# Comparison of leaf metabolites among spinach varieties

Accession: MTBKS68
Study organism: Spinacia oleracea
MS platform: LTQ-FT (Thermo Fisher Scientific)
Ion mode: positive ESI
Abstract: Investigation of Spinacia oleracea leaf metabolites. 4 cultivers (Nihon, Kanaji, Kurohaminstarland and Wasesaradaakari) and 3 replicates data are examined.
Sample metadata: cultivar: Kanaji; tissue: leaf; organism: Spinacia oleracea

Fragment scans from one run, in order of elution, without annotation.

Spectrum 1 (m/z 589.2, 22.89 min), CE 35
291.2 (15), 311.0 (48), 323.3 (69), 333.1 (18), 338.2 (9), 347.3 (10), 365.1 (15), 401.3 (15), 417.2 (14), 427.3 (11), 505.1 (24), 515.2 (10), 523.2 (20), 530.2 (11), 531.6 (10), 557.2 (15), 559.1 (100), 571.2 (13)

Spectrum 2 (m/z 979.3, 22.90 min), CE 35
415.2 (4), 539.1 (11), 626.4 (6), 652.0 (38), 846.9 (15), 897.4 (36), 922.0 (31), 947.1 (11), 965.4 (100)

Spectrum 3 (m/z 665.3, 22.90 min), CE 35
299.2 (4), 315.2 (9), 323.3 (1), 401.2 (6), 464.3 (54), 468.0 (2), 482.3 (2), 490.1 (5), 508.1 (18), 561.2 (2), 585.2 (14), 603.2 (11), 605.3 (2), 611.2 (4), 621.1 (56), 629.1 (12), 644.3 (1), 647.2 (100)

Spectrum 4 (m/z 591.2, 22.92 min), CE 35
181.0 (18), 205.1 (24), 271.2 (39), 289.1 (71), 307.2 (27), 343.2 (21), 375.3 (68), 393.2 (97), 411.0 (30), 416.5 (17), 429.0 (28), 495.3 (18), 501.3 (100), 545.3 (27), 546.2 (31), 554.8 (27), 560.9 (31), 573.1 (60)

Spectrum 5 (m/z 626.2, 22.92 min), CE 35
181.2 (5), 201.4 (5), 219.2 (47), 271.2 (6), 307.1 (7), 331.2 (5), 341.8 (5), 375.3 (6), 393.2 (12), 396.3 (7), 411.1 (18), 413.2 (13), 414.2 (11), 467.0 (6), 590.2 (50), 591.0 (100), 607.3 (12), 608.5 (55)

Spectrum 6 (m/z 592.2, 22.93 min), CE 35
300.2 (30), 309.0 (27), 344.1 (60), 347.0 (24), 393.7 (20), 421.5 (32), 430.3 (100), 453.6 (23), 492.4 (29), 501.9 (24), 504.3 (24), 511.0 (45), 532.3 (56), 543.9 (27), 554.1 (52), 556.3 (60), 573.8 (24), 574.5 (21)

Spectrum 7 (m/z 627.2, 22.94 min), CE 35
219.1 (12), 413.0 (25), 415.3 (13), 463.2 (15), 464.4 (15), 478.7 (35), 488.0 (18), 493.6 (62), 536.0 (12), 571.7 (17), 583.3 (13), 588.0 (15), 591.7 (100), 599.5 (20), 602.5 (19), 605.1 (17), 609.1 (78), 612.2 (35)

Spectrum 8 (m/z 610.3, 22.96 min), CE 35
174.2 (3), 195.2 (21), 196.2 (4), 236.2 (10), 237.2 (4), 365.2 (7), 366.3 (14), 368.3 (5), 369.1 (6), 397.2 (66), 398.2 (91), 436.1 (9), 437.1 (14), 448.3 (77), 449.2 (100), 577.5 (8), 578.3 (35), 592.2 (5)

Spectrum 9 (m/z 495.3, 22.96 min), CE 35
303.2 (10), 325.0 (1), 329.1 (1), 333.1 (5), 347.1 (3), 355.2 (1), 371.3 (100), 373.2 (6), 426.0 (1), 429.4 (2), 441.2 (12), 451.2 (4), 459.2 (86), 461.9 (1), 477.2 (19), 486.4 (1)

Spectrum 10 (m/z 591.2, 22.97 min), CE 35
166.4 (18), 175.1 (18), 219.4 (17), 233.0 (24), 243.1 (26), 261.1 (34), 271.5 (26), 289.2 (19), 297.3 (26), 323.0 (22), 325.4 (39), 358.9 (22), 436.1 (26), 501.2 (33), 520.5 (24), 547.9 (16), 559.2 (31), 573.3 (100)

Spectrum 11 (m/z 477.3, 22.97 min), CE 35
283.4 (4), 299.1 (6), 299.7 (2), 301.3 (50), 303.3 (10), 309.4 (2), 313.3 (2), 329.4 (4), 353.3 (2), 357.1 (4), 375.3 (3), 396.3 (2), 405.2 (2), 417.0 (2), 423.2 (13), 441.2 (100), 449.2 (2), 459.2 (75)

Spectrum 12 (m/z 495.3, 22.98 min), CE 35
157.1 (1), 303.3 (10), 329.0 (2), 333.1 (6), 356.8 (1), 371.3 (100), 373.4 (4), 414.4 (2), 441.1 (12), 446.2 (1), 450.3 (1), 451.2 (2), 459.2 (74), 477.1 (23), 477.7 (1), 486.1 (2)

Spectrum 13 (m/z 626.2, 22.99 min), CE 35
219.2 (26), 264.9 (4), 382.3 (13), 396.2 (12), 413.1 (5), 414.2 (33), 464.3 (6), 466.9 (6), 502.8 (11), 573.2 (5), 578.8 (7), 586.6 (5), 590.3 (10), 590.9 (22), 594.2 (9), 600.0 (5), 608.3 (100), 609.4 (11)

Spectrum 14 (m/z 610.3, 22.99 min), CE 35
174.2 (3), 195.1 (19), 196.1 (4), 236.2 (6), 365.2 (8), 366.2 (12), 368.1 (7), 369.3 (10), 397.2 (61), 398.2 (81), 436.2 (10), 437.2 (10), 448.1 (74), 449.1 (100), 577.2 (6), 578.2 (36), 592.3 (4), 593.3 (4)

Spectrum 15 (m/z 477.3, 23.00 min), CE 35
247.4 (2), 283.1 (3), 299.2 (5), 301.2 (79), 303.3 (16), 308.0 (4), 311.1 (3), 329.1 (4), 357.1 (5), 367.7 (3), 371.0 (2), 371.8 (2), 387.2 (2), 418.5 (3), 423.3 (19), 441.3 (100), 459.2 (90), 460.3 (6)

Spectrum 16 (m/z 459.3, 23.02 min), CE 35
179.3 (2), 237.3 (1), 283.2 (2), 293.2 (3), 301.3 (17), 311.3 (5), 317.2 (4), 319.2 (2), 329.3 (12), 331.3 (1), 339.3 (5), 347.2 (10), 357.1 (28), 371.3 (7), 375.1 (5), 423.4 (3), 441.2 (100), 442.1 (1)

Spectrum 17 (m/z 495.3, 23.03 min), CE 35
231.2 (5), 288.9 (4), 303.1 (4), 331.4 (7), 333.1 (61), 371.2 (100), 373.3 (11), 407.1 (8), 414.0 (4), 441.2 (22), 449.2 (6), 451.1 (7), 459.1 (69), 474.3 (4), 477.1 (21), 478.6 (8), 481.5 (6), 483.9 (12)

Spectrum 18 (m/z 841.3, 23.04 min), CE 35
438.4 (3), 490.2 (11), 522.1 (22), 603.1 (4), 619.2 (3), 629.2 (7), 641.4 (3), 643.2 (6), 647.2 (62), 652.2 (15), 679.2 (100), 684.0 (3), 701.9 (4), 773.1 (7), 779.5 (4), 791.2 (8), 809.3 (48), 825.6 (10)

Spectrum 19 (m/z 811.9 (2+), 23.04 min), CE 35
666.5 (17), 680.1 (25), 680.9 (38), 722.6 (4), 723.5 (13), 728.5 (7), 736.7 (30), 737.5 (100), 789.0 (20), 793.8 (7), 794.5 (8), 1065.4 (4), 1066.5 (5), 1067.5 (6), 1165.6 (11), 1166.6 (12), 1222.6 (5), 1223.6 (6)

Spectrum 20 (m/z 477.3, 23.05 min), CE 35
299.4 (10), 301.2 (50), 303.2 (9), 308.1 (8), 311.2 (10), 357.1 (10), 361.2 (6), 362.7 (5), 386.9 (9), 396.6 (17), 405.5 (7), 423.2 (34), 432.1 (5), 434.5 (6), 441.3 (100), 458.6 (33), 459.2 (81), 460.2 (27)

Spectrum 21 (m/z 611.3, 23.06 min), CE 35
195.2 (12), 196.2 (10), 366.3 (13), 367.3 (11), 369.2 (7), 397.2 (43), 398.3 (70), 399.2 (83), 436.1 (9), 437.3 (11), 438.2 (9), 448.2 (28), 449.2 (71), 450.1 (100), 562.1 (6), 578.2 (7), 579.3 (49), 593.3 (6)

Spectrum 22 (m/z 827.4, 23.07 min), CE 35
319.3 (12), 349.1 (9), 373.3 (9), 544.2 (19), 579.1 (17), 606.3 (13), 667.7 (17), 671.4 (12), 695.9 (13), 738.6 (13), 743.5 (14), 753.3 (19), 783.3 (50), 784.3 (14), 785.9 (34), 795.0 (14), 801.9 (11), 809.2 (100)

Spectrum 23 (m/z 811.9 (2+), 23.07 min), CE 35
666.6 (10), 667.4 (5), 680.2 (19), 681.0 (36), 722.9 (8), 723.5 (8), 724.2 (5), 728.1 (4), 737.1 (100), 738.1 (18), 788.9 (24), 794.4 (8), 1066.4 (5), 1067.4 (6), 1164.5 (4), 1165.4 (12), 1166.4 (17), 1223.6 (4)

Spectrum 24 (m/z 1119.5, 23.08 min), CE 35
419.0 (34), 611.1 (37), 636.3 (32), 772.0 (73), 880.8 (100), 1087.1 (66), 1087.8 (41)

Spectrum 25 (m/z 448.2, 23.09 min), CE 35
137.2 (7), 153.2 (4), 163.2 (5), 189.3 (3), 191.2 (4), 205.2 (8), 209.0 (3), 225.4 (4), 233.2 (15), 251.1 (100), 268.3 (4), 269.1 (16), 389.0 (3), 403.8 (3), 413.2 (4), 419.7 (4), 430.3 (18), 431.0 (11)

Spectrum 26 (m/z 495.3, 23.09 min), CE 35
308.2 (6), 333.1 (100), 342.1 (7), 371.2 (18), 407.7 (14), 410.7 (6), 414.4 (7), 415.3 (6), 425.7 (10), 429.5 (8), 449.0 (10), 451.3 (13), 452.2 (7), 459.3 (22), 469.6 (10), 477.2 (25), 481.0 (16), 485.7 (22)

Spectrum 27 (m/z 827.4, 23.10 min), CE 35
290.3 (10), 337.3 (9), 415.3 (13), 557.3 (10), 650.5 (13), 665.0 (19), 699.7 (14), 703.3 (22), 729.2 (24), 753.0 (57), 753.7 (14), 754.4 (13), 755.2 (23), 783.3 (65), 786.2 (25), 805.1 (32), 809.2 (100), 810.1 (45)

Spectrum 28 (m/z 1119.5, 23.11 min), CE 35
352.9 (17), 675.2 (100), 795.4 (94), 899.1 (63), 957.2 (25), 1003.3 (78)

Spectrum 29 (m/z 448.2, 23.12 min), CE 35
136.4 (4), 137.3 (4), 173.1 (5), 195.2 (4), 209.1 (7), 215.3 (3), 233.1 (31), 251.1 (100), 268.3 (18), 268.9 (66), 285.7 (4), 371.4 (3), 392.2 (5), 412.4 (4), 429.3 (9), 430.5 (65), 431.5 (4), 436.8 (4)

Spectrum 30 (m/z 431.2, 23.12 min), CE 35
216.2 (38), 217.3 (21), 233.1 (10), 251.1 (20), 269.0 (27), 291.1 (11), 308.4 (9), 310.3 (13), 331.8 (10), 341.2 (10), 359.1 (15), 360.2 (11), 377.1 (16), 387.3 (15), 395.0 (32), 406.4 (16), 413.1 (100), 422.2 (11)

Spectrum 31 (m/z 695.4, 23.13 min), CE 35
213.1 (16), 329.5 (16), 429.1 (17), 442.3 (21), 443.0 (15), 456.0 (18), 498.2 (26), 500.3 (14), 533.2 (16), 553.2 (100), 579.9 (16), 645.2 (20), 652.1 (17), 659.0 (58), 663.4 (52), 665.2 (32), 669.4 (63), 677.2 (70)

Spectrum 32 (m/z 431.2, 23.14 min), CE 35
216.2 (34), 217.2 (7), 233.2 (15), 251.0 (25), 269.0 (14), 299.0 (5), 305.3 (6), 312.9 (5), 329.2 (12), 334.7 (7), 341.3 (9), 359.1 (24), 376.7 (16), 387.1 (6), 394.9 (18), 412.4 (11), 413.0 (100), 422.3 (8)

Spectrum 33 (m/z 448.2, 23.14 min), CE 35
163.2 (7), 173.3 (9), 193.2 (4), 205.1 (6), 209.0 (5), 233.1 (45), 249.3 (4), 250.5 (25), 251.1 (100), 268.1 (19), 269.0 (94), 359.1 (4), 412.6 (15), 413.3 (4), 429.5 (22), 430.2 (51), 430.9 (35), 431.8 (4)

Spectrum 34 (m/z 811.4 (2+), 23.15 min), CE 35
308.3 (4), 666.2 (17), 667.0 (4), 680.2 (66), 680.9 (17), 722.8 (12), 728.0 (6), 736.8 (100), 737.5 (31), 788.5 (20), 793.6 (15), 1065.5 (4), 1066.5 (7), 1164.5 (14), 1165.5 (21), 1166.6 (7), 1221.6 (7), 1222.5 (10)

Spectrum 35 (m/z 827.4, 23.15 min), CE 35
333.2 (28), 572.8 (17), 579.1 (50), 609.7 (18), 632.0 (19), 647.4 (40), 651.3 (18), 680.6 (21), 696.2 (39), 745.2 (24), 752.2 (25), 753.2 (36), 754.1 (26), 777.4 (40), 783.4 (62), 795.6 (100), 804.5 (27), 809.1 (46)

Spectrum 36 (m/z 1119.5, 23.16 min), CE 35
593.3 (50), 719.2 (100), 1045.3 (50)

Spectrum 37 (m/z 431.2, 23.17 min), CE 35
163.3 (4), 216.1 (10), 217.4 (11), 233.2 (13), 251.0 (19), 269.0 (22), 332.4 (6), 337.2 (5), 341.2 (18), 348.9 (6), 359.1 (12), 365.2 (5), 376.9 (17), 387.3 (4), 395.1 (30), 413.0 (100), 414.0 (7), 422.1 (7)

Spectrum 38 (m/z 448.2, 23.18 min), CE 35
143.2 (2), 163.2 (7), 173.2 (15), 191.0 (3), 205.2 (7), 215.2 (9), 233.1 (54), 250.5 (40), 251.1 (100), 268.1 (24), 269.0 (91), 286.1 (8), 412.2 (4), 413.0 (17), 428.7 (7), 429.7 (29), 430.5 (61), 431.5 (5)

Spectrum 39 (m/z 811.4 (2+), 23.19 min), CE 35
665.8 (3), 666.5 (11), 680.2 (43), 681.0 (15), 722.8 (16), 728.1 (5), 736.3 (11), 737.1 (100), 788.5 (17), 793.5 (10), 995.5 (3), 1065.4 (4), 1066.5 (6), 1164.6 (6), 1165.5 (18), 1166.7 (5), 1221.8 (3), 1222.6 (8)

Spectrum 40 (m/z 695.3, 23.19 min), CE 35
321.2 (27), 411.1 (61), 414.0 (18), 429.3 (28), 430.8 (20), 563.1 (22), 578.9 (35), 594.7 (41), 621.9 (18), 643.0 (17), 645.2 (19), 659.6 (30), 663.1 (34), 670.0 (78), 671.3 (17), 677.0 (100), 677.7 (73), 681.7 (55)

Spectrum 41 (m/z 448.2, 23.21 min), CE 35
163.2 (5), 173.2 (9), 187.2 (3), 191.1 (3), 205.3 (4), 215.2 (5), 233.0 (53), 250.3 (13), 251.0 (100), 268.3 (24), 268.9 (70), 285.0 (5), 286.1 (13), 411.7 (3), 412.8 (16), 427.8 (2), 429.3 (15), 430.4 (67)

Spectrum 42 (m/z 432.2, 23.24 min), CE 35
246.0 (9), 274.9 (8), 280.3 (16), 303.4 (9), 339.4 (9), 342.1 (13), 351.0 (16), 360.1 (12), 366.8 (15), 377.9 (11), 386.3 (10), 390.1 (11), 395.8 (14), 411.1 (9), 414.2 (100), 415.1 (73), 416.1 (21), 423.0 (10)

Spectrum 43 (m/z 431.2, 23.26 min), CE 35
163.2 (7), 173.2 (11), 225.2 (7), 227.1 (11), 233.1 (6), 250.7 (6), 269.0 (30), 281.1 (7), 291.2 (7), 359.1 (29), 371.5 (8), 377.2 (7), 387.2 (7), 390.1 (8), 395.1 (45), 413.1 (100), 414.7 (8), 422.1 (11)

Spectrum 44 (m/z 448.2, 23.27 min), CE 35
143.3 (9), 163.3 (12), 173.2 (14), 195.2 (10), 233.1 (51), 244.2 (7), 250.5 (61), 251.2 (97), 267.6 (7), 268.8 (92), 285.1 (35), 286.2 (100), 348.5 (7), 412.6 (6), 413.2 (12), 429.2 (22), 430.3 (95), 438.7 (12)

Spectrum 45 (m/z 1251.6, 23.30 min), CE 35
790.9 (100)

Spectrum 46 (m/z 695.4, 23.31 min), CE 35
259.0 (13), 320.7 (10), 405.2 (8), 442.2 (12), 513.6 (11), 528.6 (13), 538.1 (24), 553.6 (21), 619.1 (9), 619.8 (8), 627.1 (8), 633.6 (8), 643.4 (8), 645.1 (11), 651.2 (8), 659.2 (12), 663.0 (35), 677.2 (100)

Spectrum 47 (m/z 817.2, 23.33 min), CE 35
291.0 (5), 309.2 (40), 332.2 (6), 347.1 (100), 451.1 (20), 470.1 (11), 494.4 (5), 526.7 (6), 637.1 (8), 659.5 (33), 680.1 (6), 686.9 (12), 723.0 (14), 743.3 (13), 771.4 (7), 799.2 (10), 800.3 (13), 808.6 (13)

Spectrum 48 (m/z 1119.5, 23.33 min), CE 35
532.5 (8), 773.5 (34), 795.2 (100), 957.5 (13), 1074.6 (9)

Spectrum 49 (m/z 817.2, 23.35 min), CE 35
309.1 (43), 317.0 (5), 331.2 (8), 332.0 (26), 347.1 (100), 417.2 (4), 471.0 (6), 563.8 (14), 638.1 (8), 648.2 (4), 686.8 (5), 727.2 (5), 743.5 (12), 772.3 (13), 785.3 (4), 794.7 (6), 798.8 (9), 800.9 (10)

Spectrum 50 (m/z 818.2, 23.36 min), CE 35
347.2 (19), 348.2 (17), 373.3 (7), 396.3 (9), 455.2 (8), 472.2 (9), 642.5 (10), 665.8 (20), 679.8 (52), 687.8 (7), 722.3 (14), 728.6 (10), 736.4 (95), 777.2 (8), 777.9 (56), 786.3 (100), 800.2 (14), 801.1 (34)

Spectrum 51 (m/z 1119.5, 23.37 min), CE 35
347.0 (40), 493.5 (36), 652.9 (38), 821.1 (31), 838.3 (85), 839.1 (24), 878.6 (35), 922.4 (34), 943.3 (28), 1038.5 (15), 1106.0 (100)

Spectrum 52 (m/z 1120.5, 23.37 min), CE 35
493.2 (40), 764.6 (27), 840.0 (60), 877.9 (74), 904.6 (71), 1076.4 (100)

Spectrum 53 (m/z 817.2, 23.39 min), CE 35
303.2 (5), 309.1 (40), 317.2 (5), 331.1 (2), 332.0 (7), 347.0 (100), 389.2 (7), 440.1 (2), 479.6 (2), 491.2 (5), 555.2 (3), 615.9 (2), 621.6 (2), 686.9 (5), 693.6 (2), 721.9 (6), 777.8 (3), 799.4 (12)

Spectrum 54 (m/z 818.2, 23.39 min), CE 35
309.2 (9), 310.2 (12), 347.1 (30), 348.1 (22), 397.2 (7), 470.8 (7), 472.3 (7), 665.9 (35), 679.7 (40), 680.6 (6), 722.5 (7), 736.4 (42), 743.3 (6), 744.4 (23), 777.7 (42), 779.3 (6), 786.4 (100), 808.5 (15)

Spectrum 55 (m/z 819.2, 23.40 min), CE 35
571.3 (11), 642.3 (6), 665.9 (20), 666.6 (11), 680.0 (47), 680.9 (11), 688.1 (9), 713.9 (7), 722.5 (14), 736.5 (68), 737.4 (8), 744.4 (16), 777.7 (47), 778.7 (31), 786.6 (100), 787.5 (26), 801.1 (9), 809.5 (21)

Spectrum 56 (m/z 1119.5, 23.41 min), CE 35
348.9 (32), 492.8 (66), 676.6 (25), 695.3 (12), 825.2 (8), 839.1 (29), 879.1 (9), 980.4 (9), 989.9 (24), 1022.1 (100), 1102.6 (16)

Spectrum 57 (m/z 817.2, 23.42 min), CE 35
291.1 (3), 309.1 (29), 332.0 (9), 347.2 (100), 389.2 (9), 443.0 (2), 470.8 (2), 491.3 (3), 503.8 (3), 509.2 (5), 535.2 (6), 540.1 (3), 641.2 (2), 655.1 (5), 729.5 (2), 743.4 (3), 782.6 (2), 799.2 (7)

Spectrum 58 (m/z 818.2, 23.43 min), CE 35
308.4 (14), 309.2 (10), 310.2 (8), 347.1 (36), 348.1 (33), 390.0 (11), 472.1 (15), 571.2 (27), 679.9 (100), 688.1 (18), 722.4 (11), 736.3 (71), 744.3 (24), 768.3 (8), 777.9 (64), 786.3 (81), 788.0 (13), 801.9 (15)

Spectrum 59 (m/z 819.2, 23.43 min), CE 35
472.3 (11), 571.2 (9), 642.3 (11), 666.0 (25), 679.9 (100), 688.7 (16), 722.2 (13), 722.9 (13), 735.8 (12), 736.5 (92), 737.5 (17), 744.4 (19), 777.9 (57), 778.9 (25), 786.4 (75), 787.1 (49), 801.3 (21), 802.4 (10)

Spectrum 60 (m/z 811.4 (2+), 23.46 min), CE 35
666.2 (15), 680.4 (61), 681.5 (5), 722.7 (9), 727.9 (5), 736.5 (26), 737.2 (100), 788.3 (18), 789.1 (8), 793.6 (8), 802.0 (4), 995.5 (4), 1066.4 (6), 1164.4 (8), 1165.5 (19), 1166.5 (6), 1221.9 (6), 1222.6 (7)

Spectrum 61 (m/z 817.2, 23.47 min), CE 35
309.2 (37), 332.0 (31), 347.1 (100), 365.3 (2), 389.2 (4), 427.2 (2), 474.6 (3), 486.9 (3), 491.2 (3), 515.2 (3), 589.7 (11), 655.1 (6), 672.9 (10), 679.8 (5), 736.2 (4), 743.3 (10), 798.9 (3), 800.2 (10)

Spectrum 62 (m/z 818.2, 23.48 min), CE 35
309.2 (9), 347.2 (9), 571.1 (7), 632.3 (5), 642.5 (7), 657.8 (6), 665.9 (9), 679.8 (40), 687.8 (16), 722.4 (9), 736.2 (39), 743.4 (9), 744.3 (7), 774.0 (6), 777.9 (24), 786.3 (100), 800.8 (16), 801.4 (6)

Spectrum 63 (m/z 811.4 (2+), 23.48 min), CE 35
666.2 (15), 666.9 (5), 680.2 (53), 680.9 (17), 722.8 (15), 728.1 (6), 736.8 (100), 737.5 (35), 788.2 (13), 788.9 (5), 793.7 (10), 1065.6 (6), 1066.5 (8), 1164.5 (7), 1165.5 (19), 1166.6 (6), 1221.6 (6), 1222.6 (9)

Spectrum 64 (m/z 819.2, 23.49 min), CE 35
554.5 (7), 642.3 (7), 666.0 (23), 666.7 (8), 679.7 (27), 680.4 (33), 687.8 (9), 722.5 (19), 736.6 (100), 737.4 (12), 744.6 (24), 777.8 (29), 778.7 (21), 786.3 (50), 787.1 (79), 800.8 (9), 801.4 (18), 802.1 (12)

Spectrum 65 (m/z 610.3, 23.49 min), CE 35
195.1 (18), 196.2 (5), 236.2 (9), 237.3 (4), 365.2 (7), 366.3 (16), 368.3 (9), 369.2 (10), 397.2 (68), 398.2 (98), 435.7 (6), 436.4 (10), 437.3 (11), 448.1 (66), 449.1 (100), 577.2 (8), 578.2 (35), 592.2 (5)

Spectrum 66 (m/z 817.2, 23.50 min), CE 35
258.1 (6), 309.1 (13), 317.2 (13), 332.0 (17), 347.2 (100), 389.5 (6), 509.3 (12), 637.4 (9), 662.2 (11), 672.6 (10), 686.6 (7), 723.4 (9), 735.2 (11), 742.6 (7), 743.4 (14), 744.3 (7), 771.3 (7), 798.2 (7)

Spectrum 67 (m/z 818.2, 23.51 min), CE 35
308.1 (11), 309.2 (6), 347.2 (15), 348.1 (12), 571.1 (9), 679.9 (56), 687.8 (11), 720.9 (11), 736.2 (56), 743.8 (12), 744.4 (15), 749.8 (8), 777.8 (52), 778.6 (9), 786.4 (100), 787.0 (7), 795.9 (8), 801.3 (34)

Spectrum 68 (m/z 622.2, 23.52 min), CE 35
177.1 (19), 224.2 (2), 230.9 (1), 261.2 (2), 285.1 (2), 374.0 (100), 604.1 (2)

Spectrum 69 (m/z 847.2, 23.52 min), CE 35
332.0 (19), 338.8 (21), 347.2 (100), 439.1 (15), 555.3 (21), 649.3 (22), 658.0 (25), 680.3 (24), 707.3 (13), 749.8 (15), 763.3 (19), 772.4 (58), 784.3 (15), 815.1 (30), 818.4 (35), 822.3 (59), 829.4 (22), 837.3 (24)

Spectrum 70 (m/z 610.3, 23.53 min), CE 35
195.1 (13), 196.2 (6), 236.2 (6), 237.3 (5), 365.2 (9), 366.3 (12), 368.2 (6), 369.1 (10), 397.2 (55), 398.2 (100), 435.3 (5), 436.2 (7), 437.1 (11), 448.2 (51), 449.2 (95), 578.2 (35), 592.2 (4), 593.4 (4)

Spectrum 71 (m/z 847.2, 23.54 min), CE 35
332.0 (18), 336.7 (26), 339.1 (64), 347.1 (95), 389.2 (45), 491.2 (25), 509.0 (36), 682.3 (23), 685.3 (36), 701.9 (30), 758.0 (47), 772.4 (24), 782.8 (30), 807.8 (51), 808.4 (18), 822.0 (50), 829.2 (34), 830.0 (100)

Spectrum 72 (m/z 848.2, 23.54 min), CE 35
339.3 (48), 339.9 (51), 347.2 (52), 348.0 (31), 424.2 (19), 492.0 (15), 507.1 (24), 543.4 (48), 613.4 (18), 623.4 (23), 672.4 (28), 686.2 (37), 708.5 (30), 716.4 (40), 767.7 (25), 788.1 (29), 810.5 (55), 830.2 (100)

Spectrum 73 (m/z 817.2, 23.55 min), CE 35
294.4 (22), 331.1 (24), 345.9 (17), 347.2 (100), 350.8 (35), 510.4 (29), 623.1 (34), 687.1 (81), 687.7 (23), 719.6 (29), 724.1 (35), 743.8 (87), 781.5 (42), 785.5 (26), 786.4 (62), 787.4 (17), 790.3 (18), 804.2 (18)

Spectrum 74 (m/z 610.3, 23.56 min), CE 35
174.3 (4), 195.1 (19), 196.2 (6), 236.2 (9), 365.2 (10), 366.2 (12), 368.2 (10), 369.2 (9), 397.2 (88), 398.2 (83), 436.2 (11), 437.1 (14), 448.2 (100), 449.2 (91), 577.3 (16), 578.2 (31), 592.2 (5), 593.3 (4)
